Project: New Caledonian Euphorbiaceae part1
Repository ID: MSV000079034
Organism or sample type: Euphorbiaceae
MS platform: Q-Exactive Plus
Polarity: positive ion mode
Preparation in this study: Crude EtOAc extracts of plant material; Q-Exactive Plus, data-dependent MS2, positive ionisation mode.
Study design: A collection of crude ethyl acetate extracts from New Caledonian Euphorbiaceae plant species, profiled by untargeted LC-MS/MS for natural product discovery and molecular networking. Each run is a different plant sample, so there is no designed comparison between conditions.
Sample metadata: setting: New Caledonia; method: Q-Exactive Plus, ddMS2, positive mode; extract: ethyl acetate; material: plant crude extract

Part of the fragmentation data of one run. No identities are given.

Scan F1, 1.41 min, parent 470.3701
|MZ|Int.|
|-----|-----|
|114.0915|100|
|209.1646|45|
|227.1752|90|
|244.2018|50|
|322.2485|37|
|340.2590|48|
|357.2859|55|
|452.3597|24|
|453.3432|29|
|470.3701|56|

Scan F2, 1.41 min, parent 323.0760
|MZ|Int.|
|-----|-----|
|109.0286|100|
|137.0232|86|
|139.0388|80|
|151.0388|60|
|155.0336|43|
|163.0387|35|
|189.0544|65|
|217.0493|60|
|245.0441|35|
|259.0597|35|

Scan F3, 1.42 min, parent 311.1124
|MZ|Int.|
|-----|-----|
|119.0857|16|
|131.0855|15|
|139.0754|15|
|147.0801|22|
|159.0806|28|
|167.0700|26|
|175.0752|45|
|187.0753|18|
|189.0907|16|
|203.0701|100|

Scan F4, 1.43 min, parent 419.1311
|MZ|Int.|
|-----|-----|
|135.1236|3|
|159.9729|3|
|193.0481|3|
|217.9893|3|
|298.1706|3|
|352.4325|3|
|375.1028|4|
|401.1231|3|
|419.1314|100|

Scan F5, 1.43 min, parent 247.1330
|MZ|Int.|
|-----|-----|
|93.0702|17|
|145.1012|24|
|157.1013|23|
|159.1169|19|
|173.1325|23|
|183.1169|16|
|185.1324|16|
|201.1275|47|
|229.1224|22|
|247.1329|100|

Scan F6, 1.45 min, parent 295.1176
|MZ|Int.|
|-----|-----|
|139.0753|42|
|151.1117|88|
|165.0546|100|
|165.0909|14|
|179.1066|23|
|181.1222|21|
|189.0910|24|
|207.1015|79|
|221.1170|20|
|295.1173|31|

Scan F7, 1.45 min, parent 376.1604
|MZ|Int.|
|-----|-----|
|109.0651|25|
|137.0598|33|
|145.0495|98|
|155.0702|63|
|189.0908|22|
|207.1015|43|
|217.0859|26|
|235.0968|18|
|263.0912|29|
|295.1175|100|

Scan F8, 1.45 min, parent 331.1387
|MZ|Int.|
|-----|-----|
|109.0651|43|
|137.0597|33|
|145.0495|100|
|151.1115|31|
|155.0704|30|
|165.0547|33|
|175.0755|38|
|189.0905|43|
|207.1017|53|
|217.0858|35|

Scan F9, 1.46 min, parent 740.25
|MZ|Int.|
|-----|-----|
|287.0891|46|
|288.0926|9|
|319.1154|29|
|320.1193|6|
|337.1266|5|
|381.1159|100|
|382.1194|25|

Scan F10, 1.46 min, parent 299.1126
|MZ|Int.|
|-----|-----|
|81.0705|18|
|95.0496|16|
|109.0652|79|
|111.0445|17|
|127.0391|26|
|137.0598|59|
|145.0496|70|
|155.0704|51|
|178.0993|16|
|299.1128|100|

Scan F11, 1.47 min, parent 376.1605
|MZ|Int.|
|-----|-----|
|109.0651|24|
|137.0598|29|
|145.0496|98|
|155.0703|69|
|189.0912|22|
|207.1017|40|
|217.0861|30|
|263.0916|23|
|295.1178|100|
|296.1208|31|

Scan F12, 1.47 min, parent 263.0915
|MZ|Int.|
|-----|-----|
|119.0858|25|
|133.0650|14|
|145.1014|17|
|147.0806|44|
|148.0885|53|
|149.0965|14|
|161.0962|24|
|175.0756|100|
|189.0913|19|
|193.0861|20|

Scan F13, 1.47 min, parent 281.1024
|MZ|Int.|
|-----|-----|
|109.0653|60|
|127.0394|41|
|137.0600|90|
|153.0184|100|
|165.0911|29|
|175.0755|25|
|189.0913|45|
|193.0863|54|
|217.0865|39|
|235.0966|29|

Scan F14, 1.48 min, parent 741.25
|MZ|Int.|
|-----|-----|
|287.0888|51|
|288.0922|37|
|289.0946|9|
|319.1149|30|
|320.1182|24|
|321.1208|5|
|337.1257|6|
|381.1155|93|
|382.1189|100|
|383.1209|25|

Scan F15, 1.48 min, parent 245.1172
|MZ|Int.|
|-----|-----|
|119.0857|35|
|131.0855|41|
|143.0855|59|
|161.1324|54|
|171.1166|61|
|189.1273|62|
|199.1115|49|
|217.1221|100|
|227.1064|43|
|245.1168|76|

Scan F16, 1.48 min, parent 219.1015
|MZ|Int.|
|-----|-----|
|105.0701|44|
|121.0650|51|
|135.0806|25|
|145.1011|100|
|149.0960|26|
|163.1117|40|
|173.0959|52|
|177.0545|33|
|191.1066|79|
|219.1015|98|

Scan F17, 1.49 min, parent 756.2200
|MZ|Int.|
|-----|-----|
|397.0896|100|
|398.0942|21|

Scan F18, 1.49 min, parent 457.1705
|MZ|Int.|
|-----|-----|
|97.0288|65|
|99.0444|42|
|109.0287|100|
|111.0807|54|
|127.0391|72|
|135.0805|36|
|147.0804|33|
|149.0962|41|
|161.0960|58|
|189.0910|41|

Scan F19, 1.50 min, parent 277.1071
|MZ|Int.|
|-----|-----|
|67.0549|54|
|95.0495|100|
|121.0649|42|
|137.0598|72|
|147.0803|46|
|165.0549|51|
|175.1119|44|
|189.0907|52|
|203.1065|39|
|205.1225|43|

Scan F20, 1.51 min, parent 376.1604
|MZ|Int.|
|-----|-----|
|109.0649|20|
|137.0598|26|
|145.0495|84|
|155.0701|64|
|189.0911|23|
|207.1016|32|
|217.0857|30|
|235.0965|19|
|263.0909|34|
|295.1175|100|

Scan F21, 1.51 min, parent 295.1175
|MZ|Int.|
|-----|-----|
|139.0753|38|
|151.1116|89|
|161.0958|16|
|165.0545|100|
|179.1064|23|
|181.1223|22|
|189.0910|27|
|207.1015|64|
|221.1169|19|
|295.1177|29|

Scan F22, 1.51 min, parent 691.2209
|MZ|Int.|
|-----|-----|
|287.0887|49|
|319.1149|28|
|333.0939|4|
|337.1257|5|
|363.1048|4|
|381.1154|100|
|382.1192|8|

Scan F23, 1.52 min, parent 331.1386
|MZ|Int.|
|-----|-----|
|109.0652|36|
|137.0597|40|
|145.0496|100|
|155.0704|34|
|161.0963|42|
|163.0755|32|
|175.0751|43|
|189.0913|42|
|207.1019|47|
|217.0858|39|

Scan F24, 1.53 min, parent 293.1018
|MZ|Int.|
|-----|-----|
|99.0443|28|
|159.0804|88|
|163.0752|32|
|171.0805|26|
|177.0908|27|
|187.0752|100|
|199.0752|35|
|205.0861|26|
|215.0701|71|
|293.1017|34|

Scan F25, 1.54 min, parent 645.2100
|MZ|Int.|
|-----|-----|
|333.0945|98|
|334.0977|100|
|335.1004|23|

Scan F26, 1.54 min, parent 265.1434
|MZ|Int.|
|-----|-----|
|131.0856|11|
|133.1011|9|
|161.0961|8|
|173.1326|17|
|177.0911|9|
|201.1275|18|
|229.1222|18|
|247.1329|100|
|248.1363|8|
|265.1431|11|

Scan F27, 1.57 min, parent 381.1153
|MZ|Int.|
|-----|-----|
|287.0887|100|
|288.0917|9|
|319.1150|35|
|337.1252|6|
|363.1054|6|
|381.1161|58|

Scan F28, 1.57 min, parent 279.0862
|MZ|Int.|
|-----|-----|
|105.0701|32|
|107.0858|40|
|119.0856|33|
|131.0856|65|
|135.0805|52|
|147.0804|43|
|149.0961|37|
|159.0804|100|
|177.0909|32|
|187.0753|51|

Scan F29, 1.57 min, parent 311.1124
|MZ|Int.|
|-----|-----|
|107.0859|46|
|131.0856|49|
|135.0805|45|
|147.0807|46|
|149.0961|48|
|159.0803|100|
|161.0959|47|
|177.0905|51|
|187.0752|61|
|189.0904|43|

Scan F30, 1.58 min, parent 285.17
|MZ|Int.|
|-----|-----|
|87.0445|69|
|135.1169|49|
|143.0854|33|
|145.1012|100|
|161.0960|66|
|185.1322|35|
|203.1433|48|
|221.1539|31|
|231.1379|31|
|249.1489|30|

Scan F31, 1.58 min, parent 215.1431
|MZ|Int.|
|-----|-----|
|119.0857|43|
|131.0855|53|
|145.1010|62|
|155.0855|28|
|157.1011|35|
|169.1006|29|
|173.0960|35|
|187.1481|61|
|197.1326|47|
|215.1429|100|

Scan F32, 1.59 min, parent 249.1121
|MZ|Int.|
|-----|-----|
|69.0705|62|
|105.0702|34|
|133.0647|56|
|135.0804|57|
|145.1012|33|
|161.0960|31|
|163.0752|100|
|203.1430|32|
|231.1014|47|
|231.1379|38|

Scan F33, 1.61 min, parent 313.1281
|MZ|Int.|
|-----|-----|
|121.0648|39|
|145.1008|64|
|161.0962|48|
|163.0752|64|
|163.1114|48|
|173.0961|66|
|189.0912|68|
|191.1064|73|
|217.0855|49|
|219.1015|100|

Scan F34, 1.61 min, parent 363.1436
|MZ|Int.|
|-----|-----|
|177.0910|17|
|213.0911|22|
|253.1220|23|
|262.0834|18|
|271.1328|22|
|299.1274|44|
|301.1068|20|
|327.1227|38|
|345.1331|76|
|363.1435|100|

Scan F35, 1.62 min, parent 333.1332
|MZ|Int.|
|-----|-----|
|95.0496|100|
|109.0651|66|
|121.0651|61|
|137.0596|76|
|149.0598|74|
|151.0751|57|
|161.0596|58|
|179.0703|63|
|199.1117|73|
|227.1066|72|

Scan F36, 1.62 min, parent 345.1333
|MZ|Int.|
|-----|-----|
|137.0596|45|
|185.0960|52|
|213.0910|94|
|241.0863|49|
|253.1222|63|
|255.1378|75|
|283.1326|52|
|299.1274|73|
|327.1225|72|
|345.1334|100|

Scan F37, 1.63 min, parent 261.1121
|MZ|Int.|
|-----|-----|
|69.0341|59|
|97.0651|53|
|109.0651|81|
|131.0856|50|
|137.0597|64|
|173.0960|96|
|187.1117|100|
|197.0959|50|
|215.1066|99|
|261.1116|60|

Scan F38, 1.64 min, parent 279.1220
|MZ|Int.|
|-----|-----|
|97.0652|81|
|109.0651|100|
|125.0600|50|
|137.0594|41|
|147.0805|31|
|187.1118|58|
|215.1066|39|
|233.1172|29|
|235.1332|36|
|279.1215|36|

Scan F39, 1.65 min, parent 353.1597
|MZ|Int.|
|-----|-----|
|57.0342|49|
|95.0495|100|
|97.0652|59|
|109.0650|45|
|123.0441|78|
|135.0801|33|
|165.0912|52|
|173.0962|33|
|185.0959|33|
|205.0860|37|

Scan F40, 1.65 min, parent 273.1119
|MZ|Int.|
|-----|-----|
|95.0495|13|
|97.0651|13|
|121.0649|35|
|137.0597|11|
|149.0596|100|
|185.0961|20|
|199.1115|22|
|209.0960|12|
|227.1065|19|
|273.1121|33|

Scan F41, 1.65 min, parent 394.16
|MZ|Int.|
|-----|-----|
|97.0264|11|
|169.0469|34|
|170.0548|32|
|171.0619|9|
|331.1520|27|
|332.1542|5|
|349.1614|29|
|350.1648|11|
|375.1418|10|
|394.1548|100|

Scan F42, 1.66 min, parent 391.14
|MZ|Int.|
|-----|-----|
|57.0705|4|
|71.0860|3|
|149.0232|29|
|301.1041|1|
|373.1252|12|
|374.1314|1|
|391.1360|100|

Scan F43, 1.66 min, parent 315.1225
|MZ|Int.|
|-----|-----|
|85.0288|100|
|149.0596|55|
|163.0752|67|
|185.0960|63|
|191.0699|83|
|199.1116|73|
|213.0908|75|
|219.0650|72|
|227.1062|96|
|315.1227|86|

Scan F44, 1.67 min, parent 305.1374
|MZ|Int.|
|-----|-----|
|95.0494|19|
|109.0650|56|
|121.0648|25|
|137.0595|27|
|151.0752|32|
|163.0751|35|
|199.1117|35|
|227.1069|20|
|287.1271|34|
|305.1349|100|

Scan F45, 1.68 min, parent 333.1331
|MZ|Int.|
|-----|-----|
|95.0495|100|
|109.0651|64|
|121.0647|57|
|137.0596|53|
|149.0596|69|
|151.0753|54|
|161.0595|49|
|179.0698|51|
|199.1116|84|
|227.1065|52|

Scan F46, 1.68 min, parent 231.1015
|MZ|Int.|
|-----|-----|
|142.0777|22|
|143.0854|18|
|147.0803|100|
|157.1010|43|
|161.0959|25|
|171.0802|22|
|175.1116|16|
|185.0959|70|
|213.0907|22|
|231.1015|35|

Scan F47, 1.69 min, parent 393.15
|MZ|Int.|
|-----|-----|
|149.0241|7|
|150.0271|3|
|151.0394|4|
|169.0481|11|
|170.0553|3|
|331.1538|9|
|349.1635|13|
|374.1322|10|
|375.1309|5|
|393.1510|100|

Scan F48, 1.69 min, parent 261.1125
|MZ|Int.|
|-----|-----|
|109.0655|67|
|137.0600|46|
|159.1173|48|
|173.0966|81|
|175.1123|98|
|187.1122|96|
|197.0967|43|
|215.1074|100|
|217.1229|99|
|261.1125|98|

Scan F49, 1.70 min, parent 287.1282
|MZ|Int.|
|-----|-----|
|95.0496|23|
|145.0650|19|
|163.0756|100|
|185.0964|31|
|199.1121|57|
|213.1276|21|
|227.1069|37|
|241.1226|32|
|245.1174|18|
|287.1280|84|

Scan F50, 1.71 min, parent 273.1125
|MZ|Int.|
|-----|-----|
|95.0496|11|
|97.0654|14|
|121.0652|31|
|143.0858|11|
|149.0600|100|
|181.1014|11|
|185.0964|17|
|199.1123|19|
|227.1069|15|
|273.1125|30|

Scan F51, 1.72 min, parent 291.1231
|MZ|Int.|
|-----|-----|
|95.0498|54|
|121.0654|47|
|149.0603|85|
|181.1017|38|
|185.0968|71|
|199.1126|89|
|213.0917|45|
|227.1075|100|
|229.1230|43|
|255.1022|50|

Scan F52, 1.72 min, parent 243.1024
|MZ|Int.|
|-----|-----|
|129.0704|45|
|142.0783|42|
|156.0938|32|
|157.1018|67|
|169.1018|47|
|171.1176|47|
|187.1125|44|
|197.0968|73|
|215.1075|100|
|243.1026|49|

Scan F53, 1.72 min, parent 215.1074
|MZ|Int.|
|-----|-----|
|145.1019|21|
|156.0940|18|
|159.1174|33|
|169.1019|42|
|171.1173|16|
|172.0890|16|
|173.0967|24|
|187.1125|60|
|197.0968|31|
|215.1076|100|

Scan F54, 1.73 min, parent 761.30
|MZ|Int.|
|-----|-----|
|373.1259|6|
|374.1316|5|
|391.1377|100|
|392.1411|92|
|393.1509|68|
|394.1566|5|

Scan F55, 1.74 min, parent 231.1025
|MZ|Int.|
|-----|-----|
|142.0783|23|
|143.0863|16|
|147.0810|100|
|157.1018|43|
|161.0967|26|
|171.0812|21|
|185.0968|67|
|203.1073|15|
|213.0917|22|
|231.1024|32|

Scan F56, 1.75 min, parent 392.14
|MZ|Int.|
|-----|-----|
|149.0242|5|
|167.0321|6|
|271.1308|4|
|289.1421|5|
|301.1067|4|
|329.1382|5|
|347.1487|4|
|373.1274|28|
|374.1313|10|
|392.1415|100|

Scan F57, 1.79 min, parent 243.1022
|MZ|Int.|
|-----|-----|
|129.0704|43|
|142.0783|36|
|157.1015|65|
|169.1016|52|
|171.1173|44|
|187.1121|42|
|197.0966|84|
|201.0914|29|
|215.1073|100|
|243.1021|54|

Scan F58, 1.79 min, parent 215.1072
|MZ|Int.|
|-----|-----|
|145.1015|14|
|156.0939|17|
|159.0809|16|
|159.1173|31|
|169.1016|43|
|172.0885|15|
|173.0964|20|
|187.1122|58|
|197.0966|34|
|215.1072|100|

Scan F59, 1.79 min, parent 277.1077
|MZ|Int.|
|-----|-----|
|79.0548|53|
|97.0653|97|
|107.0498|63|
|121.0651|48|
|125.0603|53|
|135.0445|55|
|147.0808|83|
|157.1016|66|
|185.0967|100|
|213.0916|61|

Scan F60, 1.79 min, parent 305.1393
|MZ|Int.|
|-----|-----|
|95.0498|42|
|109.0653|100|
|121.0654|51|
|137.0601|60|
|151.0757|78|
|163.0757|66|
|199.1127|60|
|227.1084|40|
|287.1288|59|
|305.1350|41|
